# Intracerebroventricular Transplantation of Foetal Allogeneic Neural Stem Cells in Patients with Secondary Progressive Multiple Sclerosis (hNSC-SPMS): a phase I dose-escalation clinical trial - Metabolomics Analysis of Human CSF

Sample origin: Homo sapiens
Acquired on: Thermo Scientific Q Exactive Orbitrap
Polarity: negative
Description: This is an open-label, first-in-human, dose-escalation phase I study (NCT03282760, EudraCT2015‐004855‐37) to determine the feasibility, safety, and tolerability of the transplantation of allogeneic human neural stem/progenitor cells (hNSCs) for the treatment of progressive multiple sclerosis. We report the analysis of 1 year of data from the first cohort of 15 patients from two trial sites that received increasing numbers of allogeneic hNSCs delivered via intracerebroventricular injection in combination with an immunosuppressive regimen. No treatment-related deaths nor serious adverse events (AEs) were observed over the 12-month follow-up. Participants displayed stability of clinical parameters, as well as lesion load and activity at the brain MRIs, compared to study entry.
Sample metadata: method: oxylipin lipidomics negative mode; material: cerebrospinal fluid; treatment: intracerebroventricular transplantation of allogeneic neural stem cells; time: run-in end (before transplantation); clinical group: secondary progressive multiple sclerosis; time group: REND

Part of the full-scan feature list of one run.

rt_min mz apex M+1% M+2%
4.59 373.1631 2.7e4 - -
4.59 564.3576 2.4e4 - -
4.60 576.0885 4.6e4 59 -
4.60 160.8918 4.5e4 - -
4.60 291.0162 2.7e4 - -
4.61 391.1775 4.5e4 - -
4.61 307.0474 4.0e4 - -
4.61 295.2280 3.9e4 - -
4.61 121.0395 3.9e4 - -
4.61 157.0973 3.2e4 - -
4.61 133.0396 2.6e4 - -
4.61 423.0742 1.7e5 31 47
4.61 300.0429 1.3e5 11 -
4.61 407.1454 1.2e5 21 33
4.61 588.3311 6.4e4 31 -
4.61 317.0541 5.5e4 - -
4.61 301.0406 4.8e4 - -
4.61 365.0347 3.4e4 - -
4.61 303.9889 3.3e4 - -
4.61 403.1769 2.9e4 - -
4.61 199.1697 2.9e4 - -
4.61 477.1292 2.8e4 - -
4.61 134.0348 2.8e4 - -
4.61 229.1442 2.4e4 - -
4.62 243.1964 1.2e5 15 -
4.62 433.0121 8.5e4 - -
4.62 316.0573 8.0e4 - -
4.62 583.4336 3.2e4 - -
4.62 233.0281 3.2e4 - -
4.62 227.2013 3.1e4 - -
4.62 524.2782 3.1e4 - -
4.62 108.0441 2.8e4 - -
4.62 185.0813 2.8e4 - -
4.62 270.2156 2.6e4 - -
4.62 479.3016 2.3e4 - -
4.62 297.5818 2.2e4 - -
4.63 479.0176 5.2e4 42 -
4.63 683.0928 3.7e4 - -
4.63 289.9370 3.3e4 - -
4.63 159.0085 2.3e4 - -
4.63 144.0655 2.3e4 - -
4.64 645.0660 3.0e5 54 40
4.64 667.0484 1.3e5 55 37
4.64 418.9584 1.2e5 35 23
4.64 689.0929 1.0e5 53 39
4.64 759.0435 7.9e4 62 56
4.64 576.9972 5.3e4 44 -
4.64 662.0562 4.5e4 54 41
4.64 569.0675 2.3e4 49 -
4.64 713.0530 5.2e4 48 41
4.64 205.1592 5.1e4 - -
4.64 581.0496 4.6e4 40 -
4.64 425.1099 4.3e4 24 -
4.64 202.9391 2.3e4 - -
4.64 127.0865 2.3e4 - -
4.65 383.1430 1.4e5 23 35
4.65 461.1591 9.8e4 19 -
4.65 183.0111 5.7e4 - -
4.65 673.3581 2.5e4 - -
4.66 283.2644 6.4e4 23 -
4.66 437.1980 5.8e4 - -
4.66 325.7969 5.6e4 - -
4.66 564.3308 5.6e4 31 -
4.66 403.0923 5.0e4 32 -
4.66 324.5697 4.2e4 - -
4.66 449.0978 4.1e4 - -
4.66 501.0694 3.1e4 - -
4.66 283.9946 2.3e4 - -
4.67 583.1196 3.3e5 45 36
4.67 241.0388 2.3e5 - -
4.67 573.0908 1.8e5 56 74
4.67 537.1142 6.1e4 51 27
4.67 627.1463 4.8e4 50 36
4.67 379.1890 4.1e4 - -
4.67 446.0851 3.9e4 - -
4.67 351.1381 3.7e4 - -
4.67 242.0378 3.5e4 - -
4.67 410.1620 2.8e4 - -
4.67 298.2468 2.6e4 - -
4.67 243.0356 2.4e4 - -
4.68 361.1668 1.6e5 17 -
4.68 436.2552 3.9e4 - -
4.68 399.2751 3.6e4 - -
4.68 506.0519 3.7e4 - -
4.68 435.2035 2.5e4 - -
4.69 367.2160 3.2e5 18 6
4.69 527.0206 6.2e4 40 32
4.69 255.1965 5.3e4 - -
4.69 653.3020 3.5e4 45 -
4.69 500.2784 2.4e4 - -
4.69 507.0496 2.2e4 - -
4.69 495.0491 3.0e5 41 21
4.69 299.2592 2.3e5 20 -
4.69 449.0434 9.1e4 36 22
4.69 485.0201 7.0e4 40 58
4.69 291.2003 4.7e4 - -
4.70 116.9196 2.8e4 - -
4.71 259.1190 5.9e4 - -
4.71 389.0412 4.7e4 22 -
4.71 307.1954 2.5e4 - -
4.71 560.3808 2.2e4 - -
4.71 115.9194 1.9e5 - -
4.71 493.0697 1.7e5 37 19
4.71 411.2424 1.3e5 23 -
4.71 455.2684 5.5e4 - -
4.71 137.0709 5.2e4 - -
4.71 483.0407 4.7e4 - -
4.71 499.2947 2.6e4 - -
4.71 345.2283 2.5e4 - -
4.71 379.2686 2.4e4 - -
4.72 450.0621 3.5e4 - -
4.72 327.2541 3.1e4 - -
4.72 398.3276 3.0e4 - -
4.73 257.2122 2.3e4 - -
4.73 165.0658 2.2e4 - -
4.74 499.0722 7.6e4 35 54
4.74 509.1005 3.8e4 42 -
4.76 523.0622 3.0e5 44 28
4.76 305.2156 3.7e4 - -
4.76 333.1380 2.2e4 - -
4.77 271.2281 1.2e5 16 -
4.77 525.0412 8.7e4 39 33
4.77 331.2127 4.2e4 - -
4.77 595.1014 3.0e4 48 -
4.77 434.9913 2.4e4 - -
4.78 659.1182 1.6e5 57 38
4.78 649.0892 6.2e4 52 77
4.78 613.1131 2.5e4 - -
4.78 303.1815 3.0e4 - -
4.78 407.1871 2.7e4 - -
4.79 331.0528 3.0e5 19 16
4.79 493.1242 2.1e5 39 17
4.79 339.2905 8.9e4 21 -
4.79 443.0627 7.4e4 - -
4.79 477.0754 5.9e4 - -
4.79 471.0802 4.8e4 - -
4.79 743.1397 4.8e4 - -
4.79 316.9478 3.2e4 - -
4.79 505.0184 2.5e4 - -
4.79 341.1958 2.2e4 - -
4.79 745.1387 2.2e4 - -
4.79 463.0590 2.2e4 - -
4.79 685.1157 1.1e5 71 46
4.79 317.1968 5.8e4 - -
4.79 672.4206 2.7e4 - -
4.80 313.0423 2.3e5 19 -
4.80 407.0860 2.0e5 - -
4.80 387.0607 7.4e4 32 -
4.80 453.0922 5.5e4 - -
4.80 146.9224 6.7e4 - -
4.81 527.0206 2.1e5 - -
4.81 599.0597 1.0e5 - -
4.82 135.0469 2.7e5 - -
4.82 221.0485 2.5e5 - -
4.82 226.0068 2.5e5 - -
4.82 431.0326 2.2e5 - -
4.82 613.0757 2.2e5 - -
4.82 227.0037 2.0e5 - -
4.82 126.0548 1.2e5 - -
4.82 565.1632 1.2e5 - -
4.82 706.0541 1.1e5 - -
4.82 100.9322 3.1e5 - -
4.82 551.1476 3.1e5 53 46
4.82 210.0659 2.6e5 - -
4.82 282.9947 2.0e5 - -
4.82 165.2636 1.9e5 - -
4.82 242.0384 1.9e5 - -
4.82 169.0336 1.8e5 - -
4.82 433.0117 1.5e5 - -
4.82 147.0292 1.5e5 - -
4.82 159.9747 1.4e5 - -
4.82 207.0868 1.4e5 - -
4.82 358.9931 1.0e5 - -
4.82 207.9953 7.9e4 - -
4.83 150.9877 2.6e5 - -
4.83 286.0650 2.0e5 - -
4.83 118.9611 1.6e5 - -
4.83 103.0387 1.6e5 - -
4.83 287.0619 1.5e5 - -
4.83 307.0349 1.4e5 - -
4.83 300.0436 1.2e5 - -
4.83 140.0706 1.1e5 - -
4.83 243.0353 1.1e5 - -
4.83 325.2172 1.0e5 - -
4.83 192.9803 9.7e4 - -
4.83 299.0512 7.9e4 - -
4.83 223.6766 1.9e5 - -
4.83 132.9750 7.9e4 - -
4.83 152.9672 7.8e4 - -
4.83 173.1173 7.1e4 - -
4.84 377.0386 1.9e5 - -
4.84 137.0263 1.5e5 - -
4.84 526.0909 1.2e5 - -
4.84 561.0409 1.0e5 - -
4.84 162.8924 9.2e4 - -
4.84 158.9775 7.7e4 - -
4.84 271.0129 2.1e5 - -
4.84 239.6696 1.5e5 - -
4.84 224.6716 1.1e5 - -
4.84 240.6642 1.0e5 - -
